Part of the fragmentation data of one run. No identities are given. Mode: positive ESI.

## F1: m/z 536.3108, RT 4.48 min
m/z        I (%)
103.0743   11
117.0892   4
117.1147   2
117.9961   3
131.0717   4
147.1051   6
161.1186   3
165.0988   4
187.1091   3
191.1294   6
199.0985   3
224.1265   3
231.1402   3
236.9078   3
237.1577   2
239.1417   3
246.1442   3
250.1528   3
341.2028   3
345.1857   5
398.8836   2
412.5031   3
435.2182   5
441.3636   2
476.7762   3
492.0048   2
503.2977   2
513.9164   3
526.9832   6
533.3005   3
533.8091   11
534.6268   4
536.3162   100

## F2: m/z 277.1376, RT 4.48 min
m/z        I (%)
80.9488    9
129.1232   11
173.0517   10
181.0546   10
183.0464   17
201.0439   100
209.0391   3
212.9173   11
213.1428   2
214.9166   15
214.9560   12
219.0533   67
226.9237   6
239.8910   15
249.9375   10
251.0776   9
252.9681   10
258.9241   6
266.9566   8
269.9167   10
275.1228   9

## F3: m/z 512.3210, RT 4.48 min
m/z        I (%)
87.0472    28
89.0598    50
103.0775   96
109.0614   27
117.0971   53
133.0874   65
147.1027   100
153.0044   30
177.1079   51
184.1203   32
191.1263   29
195.1064   29
195.1284   32
196.0854   45
219.0553   24
221.1351   29
223.1566   27
233.9061   32
249.8982   25
282.1963   24
317.9392   24
355.0295   25
392.2639   33
436.2533   25
446.9134   27
452.3585   24
480.4890   39
482.9440   29
492.8267   25
498.4854   68
498.5207   37
503.9043   36
507.5000   40
508.0085   36
508.5041   29
509.9623   44

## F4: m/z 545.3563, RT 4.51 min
m/z        I (%)
89.0620    32
103.0741   100
117.0890   32
126.0582   23
133.0835   57
147.1004   52
161.1159   26
165.1202   17
175.1283   18
177.1095   24
202.1192   30
217.1455   21
227.1225   17
249.1108   20
252.1780   20
281.8886   19
299.9028   24
368.8763   20
391.8365   22
408.3656   18
411.2547   19
418.8846   17
428.8261   19
439.3359   19
440.3018   20
451.0544   17
465.0082   23
474.1364   24
477.8360   23
496.3125   23
499.9890   19
507.4914   17
525.9832   18
543.3040   27
543.3415   17
543.8264   22

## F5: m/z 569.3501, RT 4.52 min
m/z        I (%)
85.0633    16
103.0743   100
117.0881   17
133.0888   22
145.0854   14
147.1045   21
161.1014   17
161.1188   15
177.1132   18
178.1105   20
179.0757   14
181.0377   15
190.1179   15
191.1239   15
209.1444   17
217.1241   26
223.1580   21
256.8773   14
265.1693   15
289.1530   16
310.2071   18
374.3456   15
374.7852   14
379.8051   18
387.3206   17
415.1512   14
427.3518   17
430.1503   18
451.8394   15
463.7927   15
484.1361   17
505.8243   16
521.2916   15
526.3063   14
526.3752   13
567.2971   17

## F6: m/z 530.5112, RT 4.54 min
m/z        I (%)
161.1143   19
161.1272   22
165.0890   23
177.1109   38
185.9455   34
189.0192   18
207.0549   30
209.1390   19
245.9297   19
267.0583   24
299.9473   33
303.3661   26
309.8731   28
333.3232   33
344.8638   17
350.9758   19
356.6563   35
374.8519   32
417.2565   18
419.7843   17
419.8237   20
433.9122   17
440.7827   17
454.7195   20
454.9393   42
457.8936   29
458.4519   26
498.4926   37
500.5066   27
507.4979   100
508.0084   25
508.8662   24
512.9868   23
519.9592   29
528.0085   24
528.8146   26

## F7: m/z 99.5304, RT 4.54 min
m/z        I (%)
79.0176    53
87.0009    5
88.0250    100
93.8762    11
97.0280    26
98.0262    17

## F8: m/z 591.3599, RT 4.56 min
m/z        I (%)
84.9618    50
103.0747   74
133.0873   31
140.0993   35
147.1083   31
161.1203   100
171.1070   30
187.1348   33
191.1239   68
199.0930   30
202.1312   36
239.1497   70
253.1754   55
254.1328   53
267.1732   28
297.1836   34
303.1864   29
314.9918   31
329.8863   59
331.0537   28
354.1651   37
401.7886   30
405.8399   39
441.8344   37
452.8516   31
479.2241   41
483.2831   29
495.2570   29
497.9629   30
546.2793   37
550.8065   30
552.9929   28
565.9682   32
573.3207   29
574.9669   30
576.1826   41

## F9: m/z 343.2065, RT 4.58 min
m/z        I (%)
169.0517   16
190.0546   15
226.2124   24
227.0674   8
239.0928   14
257.8593   14
268.9094   10
297.1596   5
301.1277   8
303.0136   11
308.9055   7
319.1334   10
322.8708   14
325.1073   17
327.2030   10
328.2283   15
334.1878   12
336.9477   13
338.1554   7
338.8377   9
341.2653   19
343.2081   100

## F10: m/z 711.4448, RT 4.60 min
m/z        I (%)
87.0412    7
103.0748   8
117.0915   8
140.9685   6
147.0998   9
177.1067   9
210.1469   6
235.1568   8
244.1522   6
288.8830   6
330.2820   7
342.1221   8
374.3938   9
403.2290   6
410.8858   5
459.2570   6
492.8265   7
518.7578   10
543.4155   11
549.0169   5
568.1093   4
572.7564   10
608.6592   6
611.3792   6
616.8463   5
627.3502   5
629.0912   5
633.3835   6
654.2372   5
667.8441   6
675.4143   6
701.4207   6
709.3398   7
709.4080   11
709.9428   9
711.4500   100

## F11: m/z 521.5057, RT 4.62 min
m/z        I (%)
77.0561    13
103.0746   26
104.0783   11
131.0663   14
150.9659   12
158.0939   15
180.1042   13
228.9050   15
231.1337   11
321.9255   14
328.1910   13
340.9266   11
343.2296   16
349.8034   13
365.1496   13
385.0584   12
395.4875   30
404.4964   14
413.4788   15
413.8886   12
433.9405   14
440.2683   12
452.9476   12
453.7688   12
455.3012   11
480.4822   11
498.4900   50
500.3000   12
502.7833   13
506.8029   17
507.4963   100
507.9942   22
508.9951   11
516.9681   12
518.6065   11
519.8634   18

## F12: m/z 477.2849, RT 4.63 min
m/z        I (%)
103.0766   36
104.0786   9
117.0897   18
131.1142   6
133.0839   13
147.0989   9
161.1165   13
180.1020   11
205.1103   6
209.1185   6
222.1076   7
235.1062   6
245.1292   9
266.8682   8
321.1324   9
331.8785   6
364.3238   8
388.1066   7
398.8279   8
399.2494   8
399.3290   8
414.8435   6
421.8461   9
431.2568   6
433.2406   5
438.2494   7
463.0817   6
469.2164   6
474.2751   13
474.7209   7
475.2742   21
477.2824   100

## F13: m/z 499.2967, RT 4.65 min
m/z        I (%)
89.0608    9
101.0582   6
103.0757   19
117.0905   15
129.0742   9
147.1044   13
147.1327   7
162.1241   11
175.1377   9
180.1037   9
182.1205   9
191.1259   8
192.1279   6
195.1136   11
199.0880   6
216.1324   7
217.1326   8
222.9869   6
231.1395   10
235.1544   11
238.1443   7
253.1517   6
297.9614   9
317.1641   6
319.1761   8
323.3483   7
333.1920   6
343.0761   7
351.8218   6
376.0966   6
446.2933   6
446.8120   9
493.8088   6
496.2967   6
496.8236   11
499.2972   100

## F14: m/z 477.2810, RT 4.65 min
m/z        I (%)
103.0741   8
104.0819   8
117.0908   20
131.1043   7
161.1181   9
177.1142   8
179.1285   7
187.1518   7
189.0349   8
194.1256   7
240.2362   9
254.1694   8
257.1336   8
277.0981   8
285.1750   7
288.9351   7
289.1624   9
291.1127   7
329.8938   11
355.8514   8
358.9117   7
411.2650   7
419.5152   10
431.2521   7
451.1492   9
452.3412   8
465.2627   7
474.2876   13
474.7880   21
475.3053   18
477.2881   100

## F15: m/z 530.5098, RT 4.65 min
m/z        I (%)
103.0749   100
104.0776   15
105.0696   14
117.0891   30
121.0859   22
127.0762   27
131.1027   17
133.0818   34
147.1008   60
161.1158   14
174.1108   21
177.1116   25
191.1381   29
191.1823   20
195.1113   17
221.1404   16
235.1528   27
237.1301   15
267.1823   16
336.2208   15
349.1900   17
376.3414   19
388.4082   22
392.2305   16
393.0130   17
395.4691   18
397.7687   17
448.8970   16
451.4756   16
467.8329   16
473.8260   17
481.0948   17
498.9894   25
499.1346   18
507.5033   23
519.4999   25

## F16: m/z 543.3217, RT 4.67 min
m/z        I (%)
89.0601    8
101.0570   4
103.0753   26
117.0922   11
118.0902   3
133.0840   7
141.0614   4
147.1037   8
158.0907   3
160.1157   4
161.1280   4
162.1244   3
177.1103   4
194.7798   5
221.1353   7
224.1300   4
239.1334   3
281.1992   3
293.1931   4
320.8780   5
355.3324   5
361.3677   4
362.8310   3
385.2473   4
391.2317   5
433.8398   4
479.2979   3
507.2822   4
507.5000   6
521.2871   4
536.9182   3
540.3332   5
540.8542   19
541.3481   5
541.6354   3
543.3222   100

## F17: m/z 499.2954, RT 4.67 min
m/z        I (%)
89.0703    6
103.0745   19
126.0920   6
133.0823   11
137.0571   7
147.1042   21
158.0906   7
179.1138   8
195.1188   11
212.9228   6
213.1135   8
217.1429   7
243.1236   7
246.1455   6
249.1757   13
250.1493   6
295.1947   6
319.1739   6
319.9366   6
332.8521   7
354.8190   6
366.1909   6
366.2395   6
367.1565   6
371.1478   6
375.2052   7
376.0781   5
430.8686   5
483.3416   5
496.7886   6
496.8992   6
497.3203   10
499.2987   100

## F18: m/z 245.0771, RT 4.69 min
m/z        I (%)
111.0847   100
198.9036   75
226.9918   66

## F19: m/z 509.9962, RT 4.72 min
m/z        I (%)
103.0732   17
113.0597   19
117.0908   12
133.0833   23
134.0887   11
147.1004   25
161.1133   14
173.0950   13
177.1097   22
203.0611   13
213.0784   13
235.1493   18
238.1424   17
256.9649   12
320.9171   22
321.9332   35
323.2019   14
347.2280   12
375.1825   12
376.1898   11
386.4747   16
399.2481   12
403.2193   15
411.8570   16
424.4774   15
433.8088   15
439.3886   14
487.2786   14
498.4990   38
499.0078   12
500.4695   28
506.8108   12
507.4965   100
507.9372   22
508.0136   22

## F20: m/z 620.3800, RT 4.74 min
m/z        I (%)
103.0746   100
117.0863   47
131.1062   22
133.0871   24
133.9715   26
161.1161   49
172.1004   37
191.1248   25
223.1424   41
244.1682   34
296.8889   24
304.1628   24
317.8347   23
324.3473   27
325.2289   35
327.1937   23
328.8546   21
381.2070   24
381.3456   30
392.8243   22
403.2053   37
408.3553   25
413.8573   35
420.8318   33
428.2769   21
429.8393   27
436.8865   30
444.1672   30
448.2436   23
449.1912   29
449.3582   21
488.0206   53
539.9976   25
551.3259   27
613.3896   21
617.3667   41

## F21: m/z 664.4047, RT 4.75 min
m/z        I (%)
103.0749   100
117.0898   30
127.0737   22
147.1006   45
177.0964   15
178.1153   18
185.1049   16
191.1295   29
199.1239   25
230.1273   21
268.1680   33
283.1783   22
287.7000   36
316.1634   15
326.8502   18
335.0973   16
391.1882   15
405.2005   18
412.8397   16
421.8400   15
428.1389   18
431.9445   16
449.0590   16
460.3334   25
465.2912   16
473.0137   23
551.7946   19
577.8555   16
586.8101   17
589.8113   20
619.9574   26
624.8516   28
643.9861   23
647.9100   15
653.3730   15
662.3726   15

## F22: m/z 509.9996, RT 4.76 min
m/z        I (%)
103.0761   26
117.0923   12
133.0849   31
147.0996   25
175.0418   13
175.1289   11
177.1104   23
199.0909   10
207.0570   11
212.9127   14
231.2065   14
238.9604   17
287.1891   10
331.1766   18
359.1999   11
368.8896   16
372.2448   12
404.2982   13
405.2622   16
412.1821   17
431.9384   10
432.9795   12
442.4856   13
443.2899   12
446.8515   15
451.9325   12
452.7791   10
454.9267   22
462.1023   14
466.0168   11
474.2040   10
493.2473   11
498.5029   15
498.9901   12
506.8052   18
507.4941   100

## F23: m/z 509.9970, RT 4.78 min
m/z        I (%)
85.0282    16
103.0780   23
109.0653   19
133.0841   40
133.1198   18
135.1069   16
147.1031   38
175.1519   21
207.1329   23
223.1540   39
229.9433   20
250.9094   42
267.0037   19
269.2535   18
275.1817   19
285.8867   24
289.1630   17
297.1914   23
309.9118   19
320.9727   21
350.1977   25
360.8592   17
368.7976   20
382.3917   27
387.9050   23
387.9452   19
433.9553   24
441.4675   20
446.8110   20
451.8583   25
452.9359   16
456.8388   16
464.9787   24
499.0140   34
507.4958   100
507.9856   28

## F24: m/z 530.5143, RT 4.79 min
m/z        I (%)
103.0759   52
104.0806   79
117.0885   56
133.0859   61
162.1225   58
173.0954   77
173.1881   82
175.1106   74
201.0003   69
202.1052   56
212.9289   99
218.1001   84
250.1432   81
253.1699   97
281.2035   72
302.9281   75
320.1784   53
329.2376   53
341.2362   58
367.1183   76
367.7966   70
390.1247   70
442.4856   53
454.9240   53
473.1297   100
476.6646   79
480.4853   92
491.0800   53
498.4953   99
500.9753   79
507.4879   100
508.0172   96
509.2980   65
514.0292   76
528.4966   53
528.8436   66

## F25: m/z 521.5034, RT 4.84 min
m/z        I (%)
103.0728   14
117.0913   31
133.0853   18
147.1020   12
148.1037   15
161.1200   37
191.1259   15
205.1500   20
219.1592   17
221.1448   13
222.1361   15
228.9540   15
248.9162   12
256.9666   12
262.1237   14
267.1404   14
267.1825   12
287.1505   16
312.2165   14
336.8445   16
339.2320   16
341.1879   16
382.2609   16
386.7751   16
387.8493   15
399.8909   14
448.7642   12
491.7887   12
498.4937   48
499.5036   16
499.8776   14
507.0106   13
507.4940   100
508.0009   20
511.5350   12
519.0186   12

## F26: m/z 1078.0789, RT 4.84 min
m/z        I (%)
96.0547    7
157.0826   100
157.1700   3
158.0865   10
158.1130   5
159.0920   5
225.1089   5
290.0923   4
350.2404   2
354.1765   5
355.1294   8
494.1187   5
504.5511   1
516.3940   6
538.9841   7
615.8859   4
626.2169   4
632.7266   1
634.7557   4
758.9733   6
872.5352   4
880.0496   6
887.6075   4
921.9894   5
922.7944   8
936.6520   7
938.1149   5
970.5561   5
1012.4738  3
1012.6166  3
1033.2357  2
1043.5702  4

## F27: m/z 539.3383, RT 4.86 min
m/z        I (%)
87.0453    11
87.0777    14
97.0241    11
103.0762   100
117.0884   15
129.0895   10
133.0831   11
147.1020   77
148.1034   19
161.1181   22
162.1216   10
177.1069   19
180.1096   10
191.1291   26
192.1335   12
193.1354   13
209.1395   10
253.1540   11
258.1854   12
271.1465   10
275.1476   11
324.2162   10
329.7868   10
341.2199   16
355.2323   12
399.2790   10
484.8066   11
493.2605   11
507.5136   11
509.9938   12
516.2729   10
519.2612   11
535.9819   24
536.8159   11
537.3192   15
539.3356   12

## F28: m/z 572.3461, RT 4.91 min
m/z        I (%)
89.0612    19
103.0748   53
117.0894   30
121.0898   7
131.0705   7
133.0838   11
147.0990   16
177.1134   12
235.1551   8
237.1318   11
239.1437   7
257.1332   10
263.0800   7
268.1651   7
297.1862   8
330.8637   8
345.1891   7
350.2035   8
382.3209   9
419.2147   7
421.2366   11
435.2961   7
435.8259   8
438.8453   9
447.2603   10
466.0081   12
481.2176   8
504.2463   11
506.3362   10
511.5976   10
538.2940   8
549.8297   8
556.3160   7
569.2558   7
570.3591   27
572.3447   100

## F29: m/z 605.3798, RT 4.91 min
m/z        I (%)
87.0785    15
89.0579    17
103.0769   100
105.0797   17
117.0937   45
133.0835   38
147.0980   65
161.1151   22
161.1344   14
173.1078   18
177.1095   22
178.1085   16
187.1099   17
191.1299   18
207.1493   19
223.1118   14
231.1437   17
245.1405   19
265.1321   22
268.1620   30
281.1892   15
289.1631   14
295.2085   14
305.1744   17
336.8924   14
363.1992   14
373.2163   46
419.8708   17
428.8351   14
463.2619   15
475.2880   18
483.9809   18
513.3425   16
572.3255   16
581.9100   22
603.3347   21

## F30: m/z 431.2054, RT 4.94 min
m/z        I (%)
103.0733   14
103.1038   13
105.0662   12
108.0757   10
111.0411   15
127.0837   19
132.1065   11
133.0624   77
134.0691   26
186.0671   13
191.1262   14
239.1416   16
239.2103   20
273.1043   11
275.1478   17
280.1350   14
282.1267   11
292.9059   10
297.1322   100
297.1842   12
298.1347   31
302.1907   13
312.9074   12
350.8618   16
362.8209   12
373.8511   13
384.9297   24
386.8846   12
399.3529   10
406.8919   19
411.1628   13
412.3660   14
413.1910   10
414.8600   11
415.8607   12
429.2463   32

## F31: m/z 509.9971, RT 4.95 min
m/z        I (%)
89.0592    13
90.0603    13
95.0096    13
103.0752   13
117.0918   21
163.0539   12
199.0923   17
228.9211   11
229.9228   19
235.1550   10
254.8709   10
275.2662   14
290.9048   14
290.9320   13
306.2780   10
312.0824   10
341.8965   16
360.2808   12
385.0927   11
393.8470   11
404.4844   12
405.7413   12
431.9564   11
437.8632   12
451.9042   12
454.9195   11
475.1343   15
481.5601   18
489.4812   14
498.4945   59
498.9939   23
499.8770   15
507.2940   29
507.4968   100
507.9903   28
509.9949   15

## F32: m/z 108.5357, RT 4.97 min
m/z        I (%)
90.5253    21
98.5119    100
99.0133    10
101.0100   28

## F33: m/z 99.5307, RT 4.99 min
m/z        I (%)
80.9919    21
88.0224    52
97.0253    100

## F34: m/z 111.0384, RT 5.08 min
m/z        I (%)
74.9765    100
79.0165    90
87.0039    64
88.0263    62
91.0280    72
96.0051    26
97.0277    77

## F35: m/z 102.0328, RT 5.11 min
m/z        I (%)
84.9639    33
88.0295    32
90.5262    65
97.0284    100
99.5333    33

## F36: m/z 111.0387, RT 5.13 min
m/z        I (%)
78.0000    31
79.0222    28
87.0011    25
88.0241    100
97.0266    52
99.0160    94

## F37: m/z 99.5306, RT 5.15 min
m/z        I (%)
79.0172    78
80.9912    22
88.0235    100
88.9995    41
97.0288    88

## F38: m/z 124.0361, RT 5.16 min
m/z        I (%)
105.0041   62
105.9376   37
106.9459   78
124.0399   100

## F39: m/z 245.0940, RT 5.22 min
m/z        I (%)
136.0854   25
182.1161   31
185.0081   21
205.1327   10
207.9372   37
213.1192   28
214.1437   45
214.2069   4
221.1240   29
223.1511   26
227.0172   20
227.2173   36
233.1276   27
236.0843   23
245.0974   100

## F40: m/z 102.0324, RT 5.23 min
m/z        I (%)
84.0267    8
88.5223    47
97.0287    100

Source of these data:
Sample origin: Homo sapiens
MS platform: maXis
Preparation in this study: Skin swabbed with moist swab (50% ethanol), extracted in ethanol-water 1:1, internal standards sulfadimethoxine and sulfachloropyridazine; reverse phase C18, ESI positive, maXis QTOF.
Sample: extract: ethanol-water 1:1; material: facial skin swab; method: C18 reverse phase, ESI positive, maXis; clinical group: healthy
Project: Shiseido skin samples
Tags: skin, beauty products
